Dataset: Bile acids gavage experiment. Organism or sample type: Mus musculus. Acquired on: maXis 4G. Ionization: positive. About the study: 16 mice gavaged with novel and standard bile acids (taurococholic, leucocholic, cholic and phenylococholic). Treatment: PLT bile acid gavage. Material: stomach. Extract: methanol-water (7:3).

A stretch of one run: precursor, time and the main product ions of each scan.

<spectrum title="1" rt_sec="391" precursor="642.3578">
<mass_to_charge>339.2890 188.0933 152.0735 558.3206 122.0638 206.1026 340.2906 140.0716 540.3074 220.0388</mass_to_charge>
<rel>100 56 24 23 17 16 15 14 14 12</rel>
</spectrum>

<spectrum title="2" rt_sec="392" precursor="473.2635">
<mass_to_charge>433.2303 313.2721 415.2196 449.1945 467.2038 195.0028 434.2338 308.9436 450.1933 364.9686</mass_to_charge>
<rel>100 30 14 13 11 6 5 3 3 3</rel>
</spectrum>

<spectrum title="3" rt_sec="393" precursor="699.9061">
<mass_to_charge>454.2925 313.2717 436.2821 455.2929 314.2744 393.2430 184.0744 437.2835 476.2800 216.0599</mass_to_charge>
<rel>100 72 33 29 18 14 11 11 9 8</rel>
</spectrum>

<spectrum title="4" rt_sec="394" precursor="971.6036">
<mass_to_charge>518.3183 519.3213 496.3351 104.1106 459.2473 520.3309 497.3417 460.2420 521.3310 560.3317</mass_to_charge>
<rel>100 25 22 17 9 9 6 3 2 2</rel>
</spectrum>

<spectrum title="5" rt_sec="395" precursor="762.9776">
<mass_to_charge>762.9793 104.1109 518.3183 515.3129 519.3210 515.8132 496.3367 459.2440 516.3142 105.1138</mass_to_charge>
<rel>100 78 77 33 18 15 13 11 5 4</rel>
</spectrum>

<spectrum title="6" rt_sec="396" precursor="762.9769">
<mass_to_charge>762.9771 518.3181 104.1110 515.3101 519.3205 515.8127 496.3354 459.2458 516.3123 105.1151</mass_to_charge>
<rel>100 98 89 33 20 16 16 10 6 4</rel>
</spectrum>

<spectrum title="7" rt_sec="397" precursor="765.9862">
<mass_to_charge>518.3193 104.1110 519.3229 763.4794 496.3361 762.9781 763.9836 515.3096 459.2466 497.3387</mass_to_charge>
<rel>100 47 26 24 21 19 11 11 10 5</rel>
</spectrum>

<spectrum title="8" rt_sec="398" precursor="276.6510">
<mass_to_charge>184.0741 104.1127 216.9799 228.9773 112.9953 149.0154 190.9609 125.0029 198.9738 246.9909</mass_to_charge>
<rel>100 47 33 28 27 23 23 17 16 13</rel>
</spectrum>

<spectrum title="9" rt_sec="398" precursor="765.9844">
<mass_to_charge>518.3190 104.1107 519.3223 496.3379 459.2451 763.4794 763.9753 497.3395 762.9750 520.3292</mass_to_charge>
<rel>100 51 26 18 10 9 7 6 6 6</rel>
</spectrum>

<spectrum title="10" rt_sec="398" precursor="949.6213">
<mass_to_charge>496.3354 497.3405 104.1107 518.3166 184.0741 498.3383 519.3234 105.1085 459.2483 478.3190</mass_to_charge>
<rel>100 31 14 11 10 5 3 3 2 2</rel>
</spectrum>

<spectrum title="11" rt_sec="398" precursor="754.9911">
<mass_to_charge>496.3376 518.3174 519.3226 184.0732 497.3384 104.1111 459.2483 520.3163 498.3430 522.3586</mass_to_charge>
<rel>100 96 28 25 24 23 12 5 4 4</rel>
</spectrum>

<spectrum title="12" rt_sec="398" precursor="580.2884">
<mass_to_charge>104.1109 216.9780 184.0727 478.2552 437.1937 419.1894 478.3244 459.2477 198.9710 449.1875</mass_to_charge>
<rel>100 37 34 26 20 19 16 15 14 14</rel>
</spectrum>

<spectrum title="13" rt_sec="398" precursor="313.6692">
<mass_to_charge>184.0734 104.1101 228.9756 125.0049 185.0744 216.9811 246.9904 149.0120 167.0260 254.9898</mass_to_charge>
<rel>100 32 22 18 13 13 13 13 12 11</rel>
</spectrum>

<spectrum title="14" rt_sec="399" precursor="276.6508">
<mass_to_charge>184.0748 104.1108 216.9771 190.9662 149.0142 172.9530 131.0029 136.9329 86.1033 112.9952</mass_to_charge>
<rel>100 71 51 32 26 25 21 19 16 15</rel>
</spectrum>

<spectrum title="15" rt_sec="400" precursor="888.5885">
<mass_to_charge>518.3179 519.3210 459.2426 104.1108 460.2454 520.3254 496.3316 544.3316 184.0766 105.1152</mass_to_charge>
<rel>100 28 19 16 5 4 2 2 2 1</rel>
</spectrum>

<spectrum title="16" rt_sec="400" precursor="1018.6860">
<mass_to_charge>496.3396 518.3205 519.3237 184.0738 522.3567 104.1107 497.3422 1014.6583 520.3285 1018.6887</mass_to_charge>
<rel>100 76 61 49 40 32 31 21 16 13</rel>
</spectrum>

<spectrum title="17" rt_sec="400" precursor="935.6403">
<mass_to_charge>496.3375 497.3381 184.0748 518.3205 104.1110 498.3412 519.3193 478.3284 459.2451 480.3054</mass_to_charge>
<rel>100 23 13 12 11 5 4 4 2 2</rel>
</spectrum>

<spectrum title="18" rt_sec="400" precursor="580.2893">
<mass_to_charge>104.1109 216.9806 184.0762 478.2553 496.3362 273.0021 198.9668 437.1971 228.9808 475.2126</mass_to_charge>
<rel>100 42 39 31 21 18 14 13 13 13</rel>
</spectrum>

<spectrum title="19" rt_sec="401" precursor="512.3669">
<mass_to_charge>104.1108 184.0742 258.1091 125.0033 480.3387 240.0985 181.0277 478.3239 216.9765 105.1147</mass_to_charge>
<rel>100 64 55 22 19 17 15 9 8 7</rel>
</spectrum>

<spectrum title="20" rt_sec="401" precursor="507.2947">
<mass_to_charge>475.2091 184.0744 496.3381 104.1108 337.2717 476.2112 497.3381 493.2211 457.2018 339.2861</mass_to_charge>
<rel>100 72 65 40 29 26 18 13 11 11</rel>
</spectrum>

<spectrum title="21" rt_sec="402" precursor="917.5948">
<mass_to_charge>480.3965 438.3780 339.3513 482.4485 481.4004 462.3823 439.3830 340.3546 483.4525 544.4346</mass_to_charge>
<rel>100 52 44 31 26 22 14 10 7 6</rel>
</spectrum>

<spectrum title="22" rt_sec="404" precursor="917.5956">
<mass_to_charge>482.5424 480.4918 483.5472 438.4631 339.4179 481.4955 544.5421 462.4755 439.4650 484.5512</mass_to_charge>
<rel>100 24 22 16 9 7 6 5 4 3</rel>
</spectrum>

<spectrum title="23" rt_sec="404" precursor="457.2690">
<mass_to_charge>417.3956 177.0611 451.3859 433.3683 229.0648 309.0640 365.1110 399.3811 247.0828 195.0791</mass_to_charge>
<rel>100 28 14 10 8 7 7 7 5 5</rel>
</spectrum>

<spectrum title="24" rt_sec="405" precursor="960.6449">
<mass_to_charge>522.4540 480.4350 523.4576 482.4505 481.4391 104.1313 184.1099 524.4594 504.4388 483.4538</mass_to_charge>
<rel>100 41 29 13 10 7 5 5 3 3</rel>
</spectrum>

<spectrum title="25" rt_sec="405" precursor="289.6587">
<mass_to_charge>184.1103 256.0536 104.1314 125.0277 229.0183 185.1147 238.0369 196.9709 165.0261 191.0021</mass_to_charge>
<rel>100 48 42 37 24 21 19 19 18 18</rel>
</spectrum>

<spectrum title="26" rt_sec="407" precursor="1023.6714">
<mass_to_charge>544.3350 502.3253 104.1107 545.3386 503.3253 1023.6736 480.3437 485.2600 504.3374 443.2490</mass_to_charge>
<rel>100 67 46 31 24 24 13 12 11 5</rel>
</spectrum>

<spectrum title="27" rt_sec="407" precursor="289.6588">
<mass_to_charge>184.0738 190.9640 214.9389 104.1092 274.0137 216.9751 154.9429 240.0957 125.0017 213.9366</mass_to_charge>
<rel>100 32 23 22 22 21 21 18 17 15</rel>
</spectrum>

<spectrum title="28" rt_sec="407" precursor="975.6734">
<mass_to_charge>480.3413 496.3370 104.1106 481.3441 975.6763 502.3235 497.3391 482.3541 522.3488 184.0753</mass_to_charge>
<rel>100 68 26 26 22 20 17 8 6 5</rel>
</spectrum>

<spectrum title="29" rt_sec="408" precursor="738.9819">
<mass_to_charge>480.3402 104.1110 502.3266 481.3481 503.3302 518.3214 438.2918 522.3487 443.2545 482.3584</mass_to_charge>
<rel>100 77 47 26 17 13 13 12 10 10</rel>
</spectrum>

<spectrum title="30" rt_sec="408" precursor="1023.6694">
<mass_to_charge>544.3354 502.3220 104.1111 503.3268 480.3465 545.3404 504.3346 1023.6754 542.3169 485.2567</mass_to_charge>
<rel>100 93 80 27 22 21 18 17 10 8</rel>
</spectrum>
